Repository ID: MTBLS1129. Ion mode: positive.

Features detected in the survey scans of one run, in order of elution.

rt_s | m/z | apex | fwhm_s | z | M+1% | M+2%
242 | 717.442 | 2.4e4 | 3 | 2 | 43 | -
242 | 576.969 | 1.7e4 | 2 | - | - | -
242 | 948.587 | 1.7e4 | 2 | 3 | 149 | -
242 | 578.553 | 1.3e4 | 2 | - | - | -
242 | 573.162 | 1.3e4 | 2 | - | - | -
242 | 577.961 | 1.1e4 | 2 | - | - | -
242 | 573.362 | 9.0e3 | 2 | - | - | -
242 | 711.943 | 7.0e3 | 2 | - | - | -
242 | 582.756 | 6.8e3 | 2 | - | - | -
242 | 577.169 | 6.8e3 | 2 | - | - | -
242 | 586.965 | 5.8e3 | 2 | - | - | -
242 | 574.354 | 5.6e3 | 2 | - | - | -
242 | 573.564 | 5.5e3 | 2 | - | - | -
242 | 589.757 | 4.7e3 | 2 | - | - | -
242 | 721.427 | 3.9e3 | 3 | - | - | -
242 | 586.564 | 3.2e4 | 2 | - | - | -
242 | 726.956 | 3.0e4 | 2 | 2 | 120 | -
242 | 586.164 | 3.0e4 | 2 | - | - | -
242 | 728.446 | 2.6e4 | 2 | - | - | -
242 | 585.774 | 2.3e4 | 2 | - | - | -
242 | 728.196 | 2.0e4 | 2 | 2 | 104 | -
242 | 963.264 | 2.0e4 | 2 | 3 | 157 | -
242 | 727.709 | 2.0e4 | 2 | - | - | -
242 | 587.359 | 1.7e4 | 3 | 1 | 26 | -
242 | 581.968 | 1.5e4 | 2 | - | - | -
242 | 587.159 | 1.4e4 | 2 | - | - | -
242 | 587.560 | 1.2e4 | 3 | - | - | -
242 | 582.169 | 1.2e4 | 2 | - | - | -
242 | 964.920 | 1.1e4 | 2 | 3 | 133 | -
242 | 728.947 | 1.0e4 | 2 | - | - | -
242 | 581.766 | 1.0e4 | 2 | - | - | -
242 | 582.960 | 8.1e3 | 2 | 1 | 61 | -
242 | 583.159 | 6.0e3 | 2 | - | - | -
242 | 582.369 | 5.8e3 | 2 | - | - | -
242 | 598.760 | 5.7e3 | 2 | - | - | -
242 | 598.959 | 4.6e3 | 2 | - | - | -
242 | 722.699 | 4.6e3 | 1 | 2 | 139 | -
243 | 737.964 | 3.3e4 | 2 | 2 | 129 | -
243 | 594.579 | 2.9e4 | 2 | - | - | -
243 | 739.454 | 2.9e4 | 2 | 2 | 45 | -
243 | 739.205 | 2.0e4 | 2 | 2 | 112 | -
243 | 590.773 | 1.7e4 | 2 | - | - | -
243 | 586.762 | 1.5e4 | 2 | 1 | 38 | -
243 | 594.779 | 1.1e4 | 3 | - | - | -
243 | 979.594 | 1.1e4 | 2 | 3 | 137 | -
243 | 590.571 | 1.1e4 | 2 | - | - | -
243 | 585.973 | 1.1e4 | 2 | - | - | -
243 | 591.762 | 9.3e3 | 2 | - | - | -
243 | 591.967 | 7.7e3 | 2 | - | - | -
243 | 595.769 | 7.3e3 | 2 | - | - | -
243 | 591.172 | 7.2e3 | 2 | - | - | -
243 | 733.956 | 7.0e3 | 3 | - | - | -
243 | 598.563 | 5.4e3 | 3 | - | - | -
243 | 580.756 | 4.3e3 | 2 | - | - | -
243 | 977.938 | 2.2e4 | 2 | 3 | 167 | -
243 | 595.569 | 1.9e4 | 2 | 1 | 40 | -
243 | 590.973 | 1.5e4 | 2 | - | - | -
243 | 740.695 | 8.8e3 | 2 | - | - | -
243 | 604.574 | 8.6e3 | 2 | - | - | -
243 | 616.371 | 7.7e3 | 2 | - | - | -
243 | 722.948 | 7.4e3 | 3 | 2 | 70 | -
243 | 607.566 | 7.0e3 | 2 | - | - | -
243 | 751.949 | 6.5e3 | 2 | - | - | -
243 | 580.555 | 5.3e3 | 2 | - | - | -
243 | 607.764 | 5.2e3 | 1 | - | - | -
243 | 733.704 | 5.0e3 | 2 | 2 | 123 | -
243 | 596.947 | 4.7e3 | 1 | - | - | -
243 | 571.749 | 4.6e3 | 2 | - | - | -
243 | 708.688 | 3.9e3 | 1 | - | - | -
243 | 748.971 | 3.5e4 | 2 | 2 | 130 | -
243 | 603.383 | 3.4e4 | 2 | - | - | -
243 | 750.460 | 3.2e4 | 2 | 1 | 22 | -
243 | 992.614 | 2.7e4 | 2 | 3 | 146 | -
243 | 604.376 | 2.3e4 | 2 | 1 | 32 | -
243 | 599.579 | 2.2e4 | 2 | - | - | -
243 | 750.210 | 2.0e4 | 2 | 2 | 116 | -
243 | 599.780 | 2.0e4 | 2 | - | - | -
243 | 605.172 | 1.8e4 | 2 | - | - | -
243 | 604.770 | 1.7e4 | 2 | - | - | -
243 | 603.584 | 1.6e4 | 2 | - | - | -
243 | 994.270 | 1.4e4 | 2 | 3 | 142 | -
243 | 599.377 | 1.3e4 | 2 | - | - | -
243 | 750.962 | 1.3e4 | 2 | 2 | 52 | -
243 | 600.569 | 1.1e4 | 2 | - | - | -
243 | 599.980 | 9.6e3 | 2 | - | - | -
243 | 751.701 | 9.4e3 | 3 | - | - | -
243 | 744.962 | 9.2e3 | 2 | - | - | -
243 | 600.771 | 7.9e3 | 2 | - | - | -
243 | 607.368 | 6.3e3 | 3 | - | - | -
243 | 745.214 | 6.1e3 | 2 | - | - | -
243 | 616.174 | 6.0e3 | 3 | - | - | -
243 | 616.570 | 5.7e3 | 1 | - | - | -
243 | 506.316 | 5.1e3 | 2 | - | - | -
243 | 506.147 | 5.0e3 | 2 | 3 | 83 | -
243 | 616.768 | 4.8e3 | 1 | - | - | -
243 | 507.145 | 4.8e3 | 1 | - | - | -
243 | 996.254 | 4.3e3 | 2 | - | - | -
243 | 759.976 | 3.6e4 | 2 | 2 | 135 | -
243 | 761.467 | 3.3e4 | 2 | - | - | -
243 | 613.180 | 2.6e4 | 3 | 1 | 36 | -
